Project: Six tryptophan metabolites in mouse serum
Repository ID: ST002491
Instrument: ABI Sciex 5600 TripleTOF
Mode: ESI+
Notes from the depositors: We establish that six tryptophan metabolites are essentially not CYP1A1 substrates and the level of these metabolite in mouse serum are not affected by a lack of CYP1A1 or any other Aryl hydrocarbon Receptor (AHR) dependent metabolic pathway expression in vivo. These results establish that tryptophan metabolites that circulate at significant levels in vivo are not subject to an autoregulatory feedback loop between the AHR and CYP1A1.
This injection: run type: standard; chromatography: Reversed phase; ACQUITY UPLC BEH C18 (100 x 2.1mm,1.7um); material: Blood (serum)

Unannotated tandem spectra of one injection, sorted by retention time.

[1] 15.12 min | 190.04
#1 148.8951:100

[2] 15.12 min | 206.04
#1 73.0334:51
#2 124.0835:100

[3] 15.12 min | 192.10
#1 133.0687:100

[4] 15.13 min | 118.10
#1 58.0645:100
#2 59.0727:33
#3 59.9315:42
#4 61.9251:19
#5 71.9317:7
#6 72.9388:34
#7 76.9313:30
#8 89.9277:11
#9 89.9396:9

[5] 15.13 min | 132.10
#1 55.9332:5
#2 61.9275:15
#3 62.9289:100
#4 72.9290:2
#5 89.9352:14
#6 90.9026:3
#7 102.9557:14
#8 103.9561:34

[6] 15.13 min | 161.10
#1 105.0692:32
#2 114.9549:25
#3 133.0684:50
#4 146.0851:95
#5 161.1038:100

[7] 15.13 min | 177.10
#1 57.9342:4
#2 59.9290:8
#3 65.0385:3
#4 77.0393:9
#5 94.8997:62
#6 121.0245:16
#7 131.0871:17
#8 135.9250:100
#9 149.0236:70
#10 159.1248:5

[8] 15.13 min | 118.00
#1 56.0499:2
#2 57.9341:4
#3 58.0648:100
#4 59.0726:30
#5 59.9309:30
#6 61.9279:6
#7 71.9290:3
#8 72.9327:4
#9 72.9399:2
#10 76.9336:29

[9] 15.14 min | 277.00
#1 57.9328:50
#2 119.0544:53
#3 119.0852:53
#4 129.8794:37
#5 235.1699:100

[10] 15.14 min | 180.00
#1 73.0231:100

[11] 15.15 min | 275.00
#1 91.0550:23
#2 133.9290:18
#3 161.1334:41
#4 193.1221:100
#5 205.0065:86
#6 215.8690:82
#7 217.1230:59
#8 232.1510:61
#9 232.1655:24

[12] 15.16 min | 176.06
#1 93.8986:27
#2 146.1031:100

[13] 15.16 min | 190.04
#1 190.0981:11
#2 190.1575:100

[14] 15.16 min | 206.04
#1 124.0792:100

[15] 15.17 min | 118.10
#1 55.9356:10
#2 57.9360:2
#3 58.0651:100
#4 59.0731:24
#5 59.9295:24
#6 61.9273:9
#7 71.9311:3
#8 72.9357:7
#9 76.9325:24
#10 89.9382:10

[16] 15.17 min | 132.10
#1 61.9299:17
#2 62.9279:100
#3 73.9409:4
#4 90.9073:14
#5 103.9569:35

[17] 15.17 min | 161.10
#1 51.0200:14
#2 57.9307:10
#3 57.9387:5
#4 73.9324:11
#5 84.9550:9
#6 91.0583:25
#7 119.0543:7
#8 133.0680:26
#9 146.0821:100
#10 161.0996:75

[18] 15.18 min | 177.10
#1 57.9339:18
#2 59.9309:12
#3 91.0560:16
#4 94.8999:71
#5 96.9632:8
#6 98.9624:15
#7 100.9551:8
#8 121.0269:30
#9 135.9260:100
#10 135.9473:18
#11 149.0193:7
#12 149.0263:55
#13 159.0783:5

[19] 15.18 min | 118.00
#1 55.9321:3
#2 58.0657:100
#3 59.0737:17
#4 59.9306:16
#5 61.9269:12
#6 61.9326:2
#7 71.9273:5
#8 71.9310:2
#9 72.9360:19
#10 76.9324:24

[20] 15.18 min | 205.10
#1 79.0582:3
#2 105.0681:8
#3 121.0999:17
#4 123.0816:100
#5 149.0235:30

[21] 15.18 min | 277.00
#1 69.0352:58
#2 119.0504:38
#3 129.8777:100
#4 179.1024:24
#5 206.1071:50

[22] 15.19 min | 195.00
#1 51.0215:12
#2 65.0374:14
#3 65.0471:3
#4 77.0383:38
#5 77.0465:6
#6 91.0556:7
#7 93.0300:13
#8 93.0382:5
#9 95.0476:79
#10 97.8869:4
#11 121.0268:71
#12 121.0693:3
#13 123.0838:4
#14 149.0631:32
#15 163.0742:9
#16 167.0687:100

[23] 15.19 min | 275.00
#1 57.0690:40
#2 127.8914:45
#3 215.8744:39
#4 217.1164:39
#5 232.1435:100

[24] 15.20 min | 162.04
#1 57.9358:22
#2 58.9438:12
#3 70.0652:11
#4 73.0291:100
#5 98.9609:26
#6 99.9703:21
#7 116.0713:52
#8 126.9694:4
#9 131.0716:4
#10 146.0936:15
#11 147.1041:21

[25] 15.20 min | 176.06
#1 57.9357:66
#2 134.9282:100

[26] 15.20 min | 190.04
#1 91.0565:100

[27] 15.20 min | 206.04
#1 122.1034:50
#2 124.0884:100

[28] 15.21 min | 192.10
#1 192.1426:100

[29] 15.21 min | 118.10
#1 55.9357:4
#2 57.9330:4
#3 58.0660:100
#4 59.0739:25
#5 59.9298:21
#6 61.9266:10
#7 71.9277:3
#8 72.9343:9
#9 76.9350:18
#10 89.9413:9

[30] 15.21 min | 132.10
#1 61.9278:13
#2 62.9297:100
#3 63.9296:3
#4 103.9553:24

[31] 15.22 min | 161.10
#1 56.9621:24
#2 90.0464:10
#3 118.0417:12
#4 128.0601:49
#5 133.0615:50
#6 146.0802:100
#7 161.0990:27

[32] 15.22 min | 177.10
#1 57.9344:13
#2 59.9296:9
#3 65.0370:24
#4 72.9389:3
#5 91.0524:17
#6 93.0343:6
#7 94.9004:76
#8 100.9602:18
#9 115.0519:10
#10 121.0232:10
#11 121.0406:5
#12 131.0892:27
#13 135.9280:100
#14 149.0223:64

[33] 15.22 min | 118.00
#1 55.9371:6
#2 58.0648:100
#3 59.0721:34
#4 59.9306:27
#5 61.9272:13
#6 72.9372:10
#7 76.9335:27
#8 89.9379:4
#9 98.9613:6

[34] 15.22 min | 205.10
#1 57.0313:10
#2 79.0522:11
#3 117.9658:9
#4 123.0808:100
#5 149.0252:26
#6 187.1517:6

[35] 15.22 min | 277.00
#1 217.8630:100

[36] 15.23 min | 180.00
#1 108.0816:100

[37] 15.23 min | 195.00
#1 51.0223:5
#2 65.0369:6
#3 67.0554:5
#4 69.0694:3
#5 77.0393:62
#6 93.0289:7
#7 95.0496:69
#8 121.0293:90
#9 121.0660:10
#10 123.0809:15
#11 149.0613:44
#12 163.0744:5
#13 167.0678:100
#14 177.0955:10

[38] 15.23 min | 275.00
#1 127.8861:17
#2 133.1022:17
#3 133.9332:9
#4 147.1144:18
#5 185.9910:31
#6 215.8617:100
#7 219.1379:11

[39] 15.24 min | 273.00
#1 95.0864:65
#2 125.8692:45
#3 164.8698:42
#4 228.1939:100

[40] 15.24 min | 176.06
#1 55.9350:12
#2 79.0610:7
#3 92.9071:24
#4 146.0924:40
#5 160.1110:100

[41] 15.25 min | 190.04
#1 73.0267:100

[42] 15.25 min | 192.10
#1 59.9322:19
#2 133.0711:100

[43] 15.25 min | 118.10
#1 55.9335:9
#2 58.0662:100
#3 59.0729:20
#4 59.9310:12
#5 61.9261:4
#6 71.9324:5
#7 72.9360:15
#8 76.9316:22
#9 89.9393:7

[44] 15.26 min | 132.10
#1 55.9334:5
#2 55.9371:9
#3 61.9271:21
#4 62.9291:100
#5 71.9284:9
#6 72.9353:6
#7 90.9001:20
#8 102.9576:7
#9 103.9543:18

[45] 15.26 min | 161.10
#1 57.9370:6
#2 91.0562:19
#3 119.0851:22
#4 133.0676:23
#5 145.0773:37
#6 146.0796:6
#7 161.0963:100

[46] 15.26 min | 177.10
#1 91.0518:27
#2 94.8977:40
#3 94.9059:23
#4 98.9599:8
#5 100.9589:4
#6 131.0897:37
#7 135.9245:76
#8 149.0261:100

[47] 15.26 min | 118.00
#1 55.9343:4
#2 57.9346:3
#3 58.0656:100
#4 59.0729:28
#5 59.9298:16
#6 61.9281:10
#7 71.9286:3
#8 76.9325:24

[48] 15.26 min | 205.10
#1 115.0580:4
#2 123.0802:100
#3 123.1029:18
#4 133.0990:9
#5 149.0185:15
#6 149.0640:10
#7 159.0804:5
#8 190.1248:11

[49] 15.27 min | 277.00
#1 122.9784:9
#2 127.8813:37
#3 133.0672:28
#4 199.0359:46
#5 235.1727:100

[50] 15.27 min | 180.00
#1 73.0300:100

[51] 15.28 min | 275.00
#1 127.8622:56
#2 140.0713:44
#3 204.9964:35
#4 215.8658:100
#5 257.2571:79
